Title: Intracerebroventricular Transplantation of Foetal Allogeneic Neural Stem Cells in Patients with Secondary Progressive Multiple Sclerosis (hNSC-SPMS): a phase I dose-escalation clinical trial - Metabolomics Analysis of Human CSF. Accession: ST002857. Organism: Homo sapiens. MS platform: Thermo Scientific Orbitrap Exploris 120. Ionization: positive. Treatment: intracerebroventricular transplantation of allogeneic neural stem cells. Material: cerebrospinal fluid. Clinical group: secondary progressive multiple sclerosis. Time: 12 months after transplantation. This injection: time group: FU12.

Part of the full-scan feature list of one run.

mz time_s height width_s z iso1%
307.188 137 1.0e5 1 - -
857.186 137 8.0e4 3 1 66
101.071 137 7.2e4 1 - -
180.081 137 6.3e4 1 - -
153.113 137 5.2e4 1 - -
207.018 137 4.9e4 10 - -
345.264 137 4.0e4 3 - -
110.521 137 1.2e5 6 - -
205.017 137 1.2e5 7 - -
912.198 137 1.1e5 4 - -
913.198 137 1.1e5 8 1 69
99.014 137 9.7e4 1 - -
415.037 137 7.4e4 3 1 37
237.185 137 6.2e4 2 - -
853.231 137 4.1e4 3 1 72
841.157 137 4.0e4 4 1 77
361.233 137 3.4e5 1 - -
299.258 137 2.4e5 1 - -
429.220 137 1.5e5 1 - -
277.177 137 1.2e5 2 - -
281.247 137 1.1e5 2 - -
264.035 137 6.3e5 1 2 26
391.091 137 4.1e5 1 1 20
284.549 137 2.6e5 1 - -
481.061 137 1.7e5 1 - -
435.055 137 1.4e5 1 - -
876.571 137 1.4e5 2 1 59
265.033 137 1.0e5 1 - -
512.998 137 7.8e4 1 - -
845.113 137 5.8e4 3 1 76
495.022 137 4.7e4 2 - -
534.980 137 4.3e4 1 - -
362.290 137 4.1e4 4 - -
558.135 138 5.5e5 1 - -
195.102 138 2.4e5 1 - -
523.098 138 2.2e5 1 - -
323.123 138 2.0e5 1 - -
560.132 138 2.0e5 2 - -
199.169 138 1.4e5 1 - -
402.358 138 7.9e4 4 - -
209.154 138 4.3e5 1 - -
182.009 138 2.4e5 1 - -
555.079 138 9.8e4 1 - -
322.078 138 7.7e4 2 - -
510.168 138 6.0e4 1 - -
373.081 138 5.0e4 3 - -
852.230 138 4.5e4 3 - -
365.193 138 4.4e4 1 - -
195.138 138 4.2e4 1 - -
300.061 138 3.8e4 1 - -
299.062 138 2.6e5 2 - -
225.043 138 1.4e5 2 - -
97.515 138 1.1e5 5 - -
163.991 138 5.1e4 6 - -
315.093 138 3.8e5 1 - -
509.074 138 2.3e5 1 - -
355.070 138 1.9e5 2 - -
260.018 138 1.0e5 1 - -
281.051 138 9.0e4 2 - -
503.066 138 8.5e4 1 - -
77.999 138 7.7e4 4 - -
291.196 139 7.2e5 1 - -
276.159 139 4.6e5 1 - -
113.071 139 3.3e5 2 - -
83.061 139 2.6e5 1 - -
473.040 139 2.3e5 1 1 28
347.183 139 2.2e5 1 - -
325.201 139 1.7e5 1 - -
691.044 139 9.0e4 1 - -
468.084 139 4.8e4 2 - -
451.058 139 1.4e5 2 1 37
100.112 139 5.8e4 33 - -
644.190 139 4.0e5 3 1 48
485.113 139 3.2e5 1 1 35
463.131 139 1.7e5 1 1 30
427.089 139 8.5e4 1 - -
480.157 139 6.1e4 1 - -
973.165 139 4.7e4 2 1 59
671.127 140 4.1e4 3 - -
124.087 140 3.5e5 2 - -
357.049 140 3.2e5 1 - -
327.214 140 1.7e5 9 - -
595.137 140 1.5e5 3 1 52
358.048 140 7.0e4 2 - -
361.558 140 6.4e4 2 2 47
717.133 140 5.7e4 3 - -
359.046 140 5.5e4 1 - -
359.029 140 4.7e4 1 - -
718.134 140 4.3e4 3 1 63
407.183 140 5.5e5 1 - -
649.146 140 1.4e5 3 1 67
382.071 140 6.2e4 2 2 43
792.247 140 5.9e4 6 1 52
555.079 140 5.1e4 1 - -
649.125 140 4.2e4 2 1 62
972.164 140 4.1e4 3 - -
332.331 140 1.2e5 4 1 32
790.248 140 9.9e4 6 - -
393.261 140 8.5e4 4 1 23
709.092 140 7.5e4 3 1 72
90.008 140 7.4e4 3 - -
225.043 140 7.2e4 1 - -
653.125 140 5.7e4 2 1 57
716.193 140 5.6e4 3 1 55
656.226 140 3.6e4 2 - -
449.164 141 3.3e5 1 1 24
171.095 141 1.6e5 1 - -
368.249 141 9.5e4 1 - -
372.882 141 6.0e4 5 - -
319.224 141 5.8e4 7 - -
442.259 141 5.1e5 1 1 25
397.201 141 3.7e5 1 1 25
309.206 141 2.2e5 1 - -
440.243 141 1.7e5 1 - -
304.894 141 1.4e5 5 - -
435.157 141 1.3e5 1 - -
263.128 141 9.8e4 1 - -
145.979 141 8.1e4 6 - -
931.205 141 4.6e5 4 1 84
927.250 141 1.6e5 4 1 77
926.249 141 1.5e5 4 - -
197.154 141 7.1e4 1 - -
113.071 141 5.4e5 1 - -
124.087 141 4.1e5 1 - -
83.060 141 3.2e5 1 - -
101.071 141 7.1e4 1 - -
939.596 141 6.1e4 3 1 61
431.298 141 5.2e4 2 - -
501.108 141 4.2e4 1 - -
209.154 142 3.9e5 1 - -
387.272 142 1.3e5 1 - -
579.106 142 9.1e4 3 1 37
343.246 142 3.5e5 1 - -
243.136 142 1.5e5 1 - -
330.181 142 1.0e5 1 - -
312.230 142 5.3e4 1 - -
289.154 142 7.3e5 1 1 13
299.219 142 4.8e5 1 - -
121.966 142 4.0e5 6 - -
249.185 142 3.2e5 1 - -
103.956 142 2.8e5 6 - -
147.984 142 2.5e5 6 - -
105.954 142 1.3e5 6 - -
211.109 142 1.2e5 1 - -
795.204 142 1.1e5 5 1 79
472.902 142 8.8e4 7 - -
352.898 142 8.7e4 13 - -
440.869 142 6.9e4 5 - -
791.249 142 6.7e4 6 - -
294.264 142 6.4e4 1 - -
917.153 142 4.5e4 9 - -
556.860 142 4.5e4 8 - -
111.522 142 4.5e4 2 - -
653.210 142 4.4e4 2 - -
141.102 142 4.4e4 6 - -
314.342 142 4.3e4 5 - -
340.261 142 4.2e4 1 - -
241.177 143 3.4e5 1 - -
80.050 143 2.6e5 6 - -
540.890 143 1.2e5 8 - -
420.885 143 8.9e4 9 - -
488.873 143 6.6e4 7 - -
762.181 143 6.3e4 2 1 61
255.193 143 6.2e4 1 - -
343.224 143 4.9e4 1 - -
647.392 143 4.7e4 2 1 39
918.154 143 4.3e4 4 1 70
929.225 143 3.7e4 11 1 69
235.169 143 3.7e5 1 - -
355.284 143 2.3e5 1 - -
381.261 143 1.2e5 1 - -
407.183 143 4.8e4 1 - -
487.092 143 3.8e5 1 1 32
113.071 143 2.9e5 1 - -
124.087 143 2.1e5 1 - -
83.060 143 1.4e5 1 - -
577.106 143 6.9e4 2 1 49
277.180 143 6.5e4 1 - -
745.155 143 6.3e4 2 1 60
835.124 143 5.2e4 2 1 70
637.109 143 4.0e5 2 1 52
357.300 143 3.3e5 1 1 19
339.289 143 8.2e4 1 - -
375.311 143 7.5e4 1 - -
632.154 143 6.2e4 1 - -
465.280 144 2.1e5 1 1 20
770.851 144 7.5e4 6 - -
443.031 144 4.3e5 1 1 30
365.136 144 3.8e5 2 1 20
270.978 144 2.3e5 1 - -
216.923 144 2.3e5 13 - -
465.013 144 1.6e5 1 1 23
634.876 144 1.3e5 5 1 12
393.105 144 7.5e4 1 - -
335.219 144 6.6e4 3 - -
683.044 144 5.6e4 1 - -
406.953 144 5.1e4 6 - -
600.988 144 4.1e4 1 - -
173.078 144 3.6e4 6 - -
167.055 144 6.7e5 2 1 6
298.082 144 5.3e5 2 1 9
406.139 144 4.5e5 2 1 28
149.045 144 4.4e5 2 - -
294.939 144 4.2e5 7 - -
135.003 144 4.0e5 1 - -
498.901 144 4.0e5 5 1 9
415.087 144 3.3e5 1 - -
190.071 144 2.7e5 2 - -
566.889 144 2.2e5 5 1 14
433.076 144 2.2e5 1 - -
741.196 144 2.0e5 1 1 75
427.068 144 1.9e5 1 - -
810.598 144 1.3e5 1 - -
834.599 144 1.1e5 2 1 55
547.070 144 9.3e4 1 - -
242.532 144 8.1e4 1 - -
396.070 144 8.0e4 1 - -
375.095 144 6.7e4 1 - -
168.055 144 6.6e4 1 - -
838.839 144 6.4e4 5 - -
80.948 144 6.0e4 1 - -
150.044 144 5.8e4 1 - -
132.987 144 5.7e4 1 - -
431.134 144 5.5e4 1 - -
804.552 144 5.2e4 2 - -
768.588 144 5.0e4 1 - -
338.109 144 4.9e4 1 - -
818.605 144 4.7e4 2 - -
474.940 144 4.6e4 4 - -
120.987 144 3.8e4 1 - -
434.170 144 3.7e4 1 - -
463.264 144 3.7e5 1 1 21
581.366 144 1.7e5 1 - -
445.256 144 1.0e5 1 - -
209.154 144 9.5e4 1 - -
322.272 144 5.0e4 1 - -
313.235 144 4.6e4 1 - -
111.522 144 3.7e4 2 - -
906.826 144 3.7e4 3 - -
373.295 145 3.8e5 1 - -
390.322 145 3.0e5 1 - -
407.101 145 2.0e5 1 - -
537.340 145 1.9e5 1 - -
599.239 145 9.7e4 1 - -
608.877 145 8.5e4 7 - -
217.105 145 7.2e4 15 - -
383.204 145 4.4e5 1 - -
555.080 145 2.3e5 2 1 36
221.084 145 1.7e5 1 - -
367.245 145 1.2e5 2 - -
776.232 145 8.0e4 2 - -
361.222 145 7.8e4 2 - -
532.385 145 7.3e4 1 - -
150.128 145 4.1e4 4 - -
87.092 145 5.1e5 1 - -
239.095 145 4.1e5 1 - -
493.314 145 2.1e5 1 - -
101.071 145 1.7e5 2 - -
101.108 145 9.1e4 1 - -
69.045 145 8.9e4 2 - -
88.076 145 7.8e4 1 - -
125.071 145 5.9e4 1 - -
88.112 145 4.9e4 2 - -
449.287 146 3.7e5 1 - -
547.059 146 1.6e5 5 1 36
445.314 146 4.4e4 1 - -
558.135 146 3.6e5 1 - -
631.078 146 2.4e5 1 - -
567.061 146 2.2e5 1 - -
405.262 146 1.7e5 1 - -
521.118 146 5.8e5 1 1 32
541.125 146 2.1e5 1 - -
370.057 146 1.0e5 2 - -
785.146 146 9.5e4 1 - -
225.043 146 1.2e5 1 - -
845.115 146 9.7e4 2 - -
739.106 147 2.7e5 3 1 75
733.147 147 2.2e5 4 - -
158.096 147 1.2e5 2 - -
846.144 147 1.1e5 1 - -
298.082 147 4.5e5 3 - -
465.128 147 3.2e5 3 - -
373.081 147 1.8e5 3 - -
317.090 147 1.4e5 2 - -
300.061 147 1.3e5 2 - -
67.042 147 7.9e4 5 - -
248.059 147 7.4e5 3 - -
299.062 147 6.8e5 4 - -
356.069 147 6.2e5 2 - -
556.156 147 3.6e5 1 - -
281.052 147 3.0e5 2 - -
765.128 147 2.0e5 2 - -
264.090 147 1.4e5 3 - -
727.211 147 1.4e5 2 - -
261.131 147 1.1e5 3 - -
843.144 147 5.5e5 4 1 77
322.078 147 4.8e5 2 - -
359.029 147 4.1e5 3 - -
401.287 147 3.9e5 1 - -
382.044 147 3.8e5 3 - -
308.026 147 3.4e5 4 - -
447.100 147 3.0e5 2 - -
716.229 147 2.7e5 2 - -
449.114 147 2.1e5 2 - -
316.092 147 1.6e5 4 - -
341.018 147 1.5e5 2 - -
677.123 147 1.1e5 3 - -
301.059 147 1.0e5 2 - -
315.093 148 7.0e5 2 - -
224.063 148 6.5e5 3 - -
728.230 148 5.9e5 4 - -
692.145 148 5.5e5 2 1 53
313.235 148 5.2e5 1 - -
357.261 148 5.0e5 1 - -
729.230 148 4.9e5 4 - -
691.139 148 4.5e5 2 - -
357.067 148 3.2e5 3 - -
370.557 148 2.7e5 2 - -
298.087 148 1.5e5 2 - -
249.059 148 1.3e5 3 - -
463.264 148 3.2e5 2 - -
79.029 148 1.1e5 5 - -
326.378 148 1.0e5 2 - -
370.057 148 1.2e5 2 - -
87.092 149 2.8e5 2 - -
113.964 149 9.2e4 4 - -
846.142 149 1.0e5 2 - -
556.156 149 7.9e4 1 - -
226.159 149 6.3e5 1 - -
80.037 149 2.2e5 8 - -
554.176 149 1.1e5 6 - -
103.956 150 4.1e5 3 - -
569.251 150 2.8e5 1 - -
371.183 150 1.7e5 1 - -
427.267 150 1.3e5 3 - -
69.045 150 1.2e5 6 - -
355.284 150 6.0e4 1 - -
845.113 150 1.3e5 2 1 68
841.155 150 7.3e4 3 1 76
105.042 150 7.2e4 3 - -
913.198 150 7.0e4 2 - -
100.076 150 5.8e4 5 - -
912.197 150 5.8e4 5 - -
833.651 150 4.3e4 1 - -
367.246 150 4.0e4 3 - -
109.522 150 4.0e4 4 - -
767.136 150 3.6e4 4 - -
87.092 150 5.4e5 1 - -
101.071 150 2.1e5 1 - -
283.224 150 1.2e5 2 - -
170.096 150 9.6e4 6 - -
112.018 150 9.5e4 3 - -
88.076 150 8.3e4 5 - -
391.109 150 7.9e4 3 - -
127.087 150 7.4e4 1 - -
877.574 150 5.2e4 4 1 54
567.892 150 4.8e4 5 - -
125.071 150 4.5e4 3 - -
105.954 151 2.9e5 4 - -
110.522 151 1.2e5 2 - -
853.231 151 7.3e4 5 1 77
760.822 151 6.4e4 3 - -
542.928 151 5.6e4 3 - -
639.408 151 5.0e4 1 - -
414.090 151 4.8e4 5 - -
811.669 151 4.1e4 4 - -
103.956 151 5.6e5 2 - -
174.128 151 1.5e5 20 - -
727.140 151 8.3e4 4 1 34
784.187 151 7.2e4 5 1 39
499.905 151 6.4e4 5 1 43
337.075 151 5.8e4 5 - -
706.174 151 5.5e4 2 - -
703.868 151 4.9e4 4 1 47
467.102 151 3.7e4 3 - -
711.129 151 3.0e5 1 1 66
628.195 151 2.1e5 4 1 45
593.158 151 1.3e5 3 1 53
355.246 151 8.4e4 1 - -
228.956 151 7.6e4 6 - -
501.108 151 7.4e4 1 - -
432.068 151 6.1e4 2 - -
590.427 151 4.5e4 2 - -
319.224 151 4.1e4 4 - -
633.151 152 5.1e5 5 - -
80.050 152 4.9e5 6 - -
559.132 152 3.5e5 5 - -
449.079 152 1.9e5 1 - -
145.979 152 1.8e5 8 - -
471.061 152 1.3e5 1 1 33
218.920 152 9.4e4 5 - -
539.048 152 5.8e4 1 - -
595.382 152 5.7e4 1 - -
701.138 152 5.2e4 3 - -
624.848 152 5.1e4 4 - -
692.836 152 5.0e4 4 - -
451.075 152 4.4e4 1 - -
415.037 152 4.2e4 1 - -
522.150 152 4.2e4 3 - -
490.870 152 3.6e4 4 - -
